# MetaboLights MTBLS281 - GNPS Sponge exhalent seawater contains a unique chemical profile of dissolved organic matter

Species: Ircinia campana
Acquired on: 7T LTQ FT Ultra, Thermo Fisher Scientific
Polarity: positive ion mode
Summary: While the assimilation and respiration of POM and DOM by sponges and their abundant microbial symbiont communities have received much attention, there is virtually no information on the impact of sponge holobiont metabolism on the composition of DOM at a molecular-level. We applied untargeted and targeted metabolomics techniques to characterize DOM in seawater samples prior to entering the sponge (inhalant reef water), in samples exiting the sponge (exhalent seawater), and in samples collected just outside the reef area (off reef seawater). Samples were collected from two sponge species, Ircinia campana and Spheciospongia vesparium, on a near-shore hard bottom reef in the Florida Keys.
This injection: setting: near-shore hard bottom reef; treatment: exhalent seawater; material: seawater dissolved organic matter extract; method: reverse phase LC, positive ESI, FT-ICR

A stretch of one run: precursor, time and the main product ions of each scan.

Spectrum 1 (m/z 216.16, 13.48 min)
174.117 6
174.874 9
184.160 5
188.113 7
198.101 54
199.032 100

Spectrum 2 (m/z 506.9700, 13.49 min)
233.076 7
235.149 19
253.063 4
361.182 9
379.072 8
424.205 4
425.240 4
453.082 8
460.277 6
461.185 14
462.164 9
463.084 9
470.241 10
471.210 12
478.877 5
488.146 36
489.086 100
490.087 8
498.371 5

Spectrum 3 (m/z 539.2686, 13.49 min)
261.070 6
305.204 4
477.036 5
485.158 4
493.184 4
502.968 14
507.143 5
521.067 100
522.090 16

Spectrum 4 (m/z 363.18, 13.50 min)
217.123 4
235.043 6
299.074 12
301.178 5
303.237 7
317.094 20
318.081 5
319.240 6
327.035 21
331.022 4
335.191 4
344.301 13
345.078 100
346.121 9

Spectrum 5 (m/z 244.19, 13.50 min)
198.125 10
199.082 5
200.099 5
202.139 5
208.254 5
215.227 5
215.934 12
216.940 5
226.072 100
227.177 32
229.227 5

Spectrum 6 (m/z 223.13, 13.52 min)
149.098 5
162.985 12
165.066 4
176.926 14
179.103 5
195.146 6
205.055 100

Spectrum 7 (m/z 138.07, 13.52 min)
81.914 8
92.071 4
95.025 16
95.910 100
96.969 42
110.061 43
110.953 11
120.002 47
120.965 19
125.848 7

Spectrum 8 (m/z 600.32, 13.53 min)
261.051 11
283.923 5
349.108 23
367.075 14
396.419 5
455.189 18
476.989 8
520.097 5
521.089 4
539.175 6
546.315 6
554.092 9
554.957 7
556.202 9
564.055 14
565.226 100
568.222 6
572.054 5
582.044 68
582.990 75
588.403 4
591.191 6

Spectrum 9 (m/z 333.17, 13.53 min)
269.203 6
273.061 9
287.162 21
289.025 9
297.103 17
305.113 6
315.040 100
316.059 7

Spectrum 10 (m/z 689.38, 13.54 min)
470.235 8
571.294 4
589.289 8
600.330 4
601.407 5
602.837 11
607.112 5
627.278 8
642.860 8
645.014 13
645.711 6
647.059 14
653.203 34
654.051 6
656.940 8
657.783 6
661.344 6
670.430 19
671.117 100
672.086 37

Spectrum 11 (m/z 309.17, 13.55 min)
247.148 10
249.133 6
261.142 8
263.084 12
266.977 6
273.042 14
281.160 4
290.239 8
291.090 100
292.073 7

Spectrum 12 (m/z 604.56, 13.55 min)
345.192 10
371.177 18
378.331 5
389.267 6
433.185 5
455.302 6
459.200 24
470.298 8
477.115 34
499.219 5
506.131 7
516.899 7
522.357 4
542.208 6
543.349 8
545.299 9
557.849 8
559.234 16
560.131 12
561.142 20
562.013 6
562.993 6
568.088 21
569.097 28
575.990 7
586.140 100
587.015 84
595.544 10

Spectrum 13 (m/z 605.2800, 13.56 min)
345.260 4
371.091 4
389.315 6
455.108 9
459.246 10
473.276 5
477.214 25
478.161 13
517.222 11
526.119 5
541.150 10
559.143 6
561.129 10
568.625 7
569.220 16
570.130 6
573.409 5
586.218 5
587.087 100
588.132 28
595.587 8

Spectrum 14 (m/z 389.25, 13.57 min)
313.128 5
325.028 6
327.159 6
329.170 12
331.197 11
343.180 12
344.178 5
345.083 6
353.125 6
371.104 100
372.020 10

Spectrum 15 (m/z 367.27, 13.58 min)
117.004 11
175.091 12
233.079 8
303.073 6
309.200 6
321.106 14
321.987 9
323.066 4
331.056 19
338.990 6
349.130 100
350.057 24

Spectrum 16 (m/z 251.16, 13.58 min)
177.060 18
191.177 5
204.997 8
209.091 5
214.980 11
223.061 7
233.013 100

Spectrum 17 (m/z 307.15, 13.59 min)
243.170 5
247.182 8
261.107 12
262.139 5
271.044 10
275.111 5
279.033 5
288.111 7
289.067 100
290.057 7

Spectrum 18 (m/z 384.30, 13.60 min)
257.185 6
266.871 4
321.141 20
323.906 4
338.019 12
339.124 27
340.054 18
341.998 5
349.132 14
356.220 6
366.099 76
367.078 100
375.003 5

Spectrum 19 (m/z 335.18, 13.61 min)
271.038 6
273.023 5
275.092 6
289.053 17
290.207 5
299.156 13
307.189 6
317.029 100
318.062 14

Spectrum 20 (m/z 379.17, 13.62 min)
251.005 5
315.144 7
317.220 8
319.128 6
333.178 12
334.123 8
337.079 5
343.109 21
360.149 8
361.112 100
362.105 7

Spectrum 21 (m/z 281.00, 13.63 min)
135.101 4
135.989 5
153.065 4
203.177 5
217.227 5
220.146 4
220.967 10
234.172 9
235.013 20
236.040 4
237.038 6
239.054 7
245.097 15
253.189 8
262.189 31
263.026 100
264.065 10

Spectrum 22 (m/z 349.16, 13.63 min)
220.945 5
285.102 6
287.210 4
289.140 5
303.040 20
304.125 4
305.110 6
307.001 5
313.074 16
331.094 100
332.227 6

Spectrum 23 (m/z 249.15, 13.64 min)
165.020 4
185.062 7
188.978 11
191.058 7
203.096 18
205.102 5
207.089 8
213.157 8
221.072 8
231.016 100
232.051 6

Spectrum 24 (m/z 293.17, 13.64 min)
233.219 7
247.134 12
249.135 6
257.051 18
265.163 11
275.021 100
275.962 9

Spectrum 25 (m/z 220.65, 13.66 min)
137.037 7
147.068 6
148.933 4
158.938 5
160.012 8
161.009 10
163.095 13
164.944 10
174.061 10
174.918 19
175.873 6
177.051 13
178.132 22
179.057 23
185.085 6
187.159 4
191.140 4
192.102 13
193.035 27
202.028 81
203.025 100
204.089 10
205.085 7

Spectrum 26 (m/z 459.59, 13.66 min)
395.132 9
398.318 4
399.032 5
413.020 13
414.022 11
415.117 7
416.266 6
423.145 23
424.009 7
441.121 100
442.070 56
443.162 6
450.230 8

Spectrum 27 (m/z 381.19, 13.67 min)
277.108 10
321.223 7
335.132 11
336.071 8
337.172 14
339.162 5
345.082 18
353.055 5
363.030 100
364.133 10

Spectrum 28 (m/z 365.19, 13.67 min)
260.179 9
291.128 5
301.150 8
305.210 4
319.075 13
319.978 6
321.079 6
329.117 23
337.122 8
346.229 9
347.072 100
348.039 13

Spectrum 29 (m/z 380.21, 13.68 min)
116.001 9
118.953 7
190.095 23
202.248 6
220.221 5
234.110 23
276.077 100
294.095 6
335.125 11
336.163 4
338.115 45
344.194 6
345.256 6
362.103 62
363.099 22

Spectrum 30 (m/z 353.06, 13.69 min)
135.007 6
207.097 22
253.049 7
275.057 4
295.098 6
307.148 9
309.072 5
310.159 14
311.154 5
317.095 14
324.968 5
334.185 13
335.032 100
336.015 5

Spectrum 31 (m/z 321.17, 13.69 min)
237.060 4
243.088 5
247.044 4
257.168 8
261.278 7
265.099 4
275.151 16
277.010 6
278.979 5
285.081 23
289.087 5
303.100 100

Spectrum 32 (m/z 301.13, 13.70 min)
207.034 6
211.035 7
221.119 6
233.150 9
235.165 11
241.027 4
251.104 18
255.054 10
265.084 10
268.991 7
282.158 6
283.003 100

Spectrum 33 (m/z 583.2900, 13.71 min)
261.184 6
305.215 6
433.312 7
455.224 5
477.071 6
521.122 6
537.189 6
538.091 5
539.084 11
546.744 5
547.346 5
548.199 7
552.576 5
565.074 100
565.671 8
566.221 13

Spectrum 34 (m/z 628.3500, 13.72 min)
217.129 8
261.074 9
305.235 30
349.042 13
389.272 10
433.201 29
436.869 5
454.975 7
477.335 15
547.255 6
565.173 100
574.746 7
583.057 34
584.295 13
592.155 6
593.141 10
596.245 5
610.142 91
611.078 31
619.115 5
619.894 7

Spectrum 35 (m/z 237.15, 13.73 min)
145.061 4
149.137 5
159.096 22
161.062 5
163.013 9
164.949 5
175.154 4
176.992 16
181.071 11
191.032 24
195.006 9
201.034 12
209.059 9
219.005 100
219.888 7

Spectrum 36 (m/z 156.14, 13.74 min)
73.901 100
86.067 6
99.934 5
110.008 7
113.947 15
138.024 15

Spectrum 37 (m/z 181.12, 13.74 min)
98.881 6
109.067 5
121.127 10
122.992 19
135.031 7
139.036 10
145.021 11
149.051 6
153.093 7
163.006 100
163.962 5

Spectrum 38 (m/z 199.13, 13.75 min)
82.943 4
96.957 5
106.962 4
139.060 5
152.997 9
157.024 10
157.909 7
163.122 9
171.060 8
181.012 100
182.156 5
183.948 4

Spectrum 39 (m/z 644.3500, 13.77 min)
195.055 5
260.994 7
305.074 11
349.300 17
366.994 14
463.146 4
477.330 8
499.230 12
521.204 16
575.376 4
583.073 4
600.103 12
601.197 8
604.837 7
607.976 8
609.192 100
612.002 8
616.206 9
626.046 82
626.581 14
627.143 65

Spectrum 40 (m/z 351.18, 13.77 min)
287.079 11
291.065 5
305.173 16
306.125 6
315.128 19
323.168 6
333.026 100
334.043 7

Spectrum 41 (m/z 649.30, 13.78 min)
327.186 6
371.248 5
389.239 7
465.227 4
473.325 6
488.468 4
503.266 13
517.305 15
521.353 36
559.446 4
561.044 5
585.204 4
587.215 7
595.438 4
603.198 6
605.134 16
613.120 9
614.074 5
630.351 6
631.144 100
632.093 22
649.299 54

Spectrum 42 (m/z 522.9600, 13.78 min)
178.990 5
180.081 6
187.109 7
189.051 5
201.130 8
203.186 4
222.995 5
461.068 4
468.954 4
477.154 10
479.004 5
485.971 7
486.868 25
503.711 5
504.221 47
504.999 100
506.014 5

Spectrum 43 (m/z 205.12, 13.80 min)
108.922 11
144.982 58
147.014 6
148.990 8
159.084 22
161.017 12
163.067 100
177.108 20
187.006 96

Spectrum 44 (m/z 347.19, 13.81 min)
283.089 5
285.143 5
287.169 6
301.057 13
302.108 5
302.944 6
311.131 11
328.225 8
329.124 100
330.158 5

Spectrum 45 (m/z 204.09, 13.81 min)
125.989 43
137.968 10
158.076 5
162.099 8
167.974 35
176.087 7
186.017 100
186.940 5
188.924 4

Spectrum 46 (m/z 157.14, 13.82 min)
74.898 100
115.033 9
128.875 8
138.931 42
142.132 4

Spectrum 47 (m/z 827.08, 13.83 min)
518.900 4
545.078 4
559.226 5
626.090 5
651.332 6
654.674 5
664.931 5
669.140 5
672.146 7
724.574 6
729.056 9
747.068 5
755.473 6
765.091 9
781.203 8
781.963 10
783.133 24
788.328 10
790.289 11
791.251 17
804.078 7
808.280 44
809.119 100
810.158 12

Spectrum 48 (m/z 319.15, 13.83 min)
255.110 7
257.011 4
259.115 8
273.139 15
275.080 8
277.047 6
283.132 11
291.061 8
301.114 100

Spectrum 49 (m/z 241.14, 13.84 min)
124.910 5
166.952 4
180.975 8
183.164 4
193.098 5
195.068 7
195.947 5
199.209 7
205.013 12
213.136 10
223.009 100
223.932 7
226.136 4

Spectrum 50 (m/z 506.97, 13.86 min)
235.118 12
360.938 7
407.162 4
443.301 6
445.130 6
446.311 6
452.940 7
460.319 9
461.191 10
462.125 5
463.210 17
470.191 10
470.944 24
475.285 9
479.071 8
488.193 61
489.060 100
490.035 8

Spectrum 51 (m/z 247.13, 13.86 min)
145.080 5
177.006 11
186.967 8
189.041 100
190.995 16
200.999 10
204.968 12
219.079 9
229.040 73
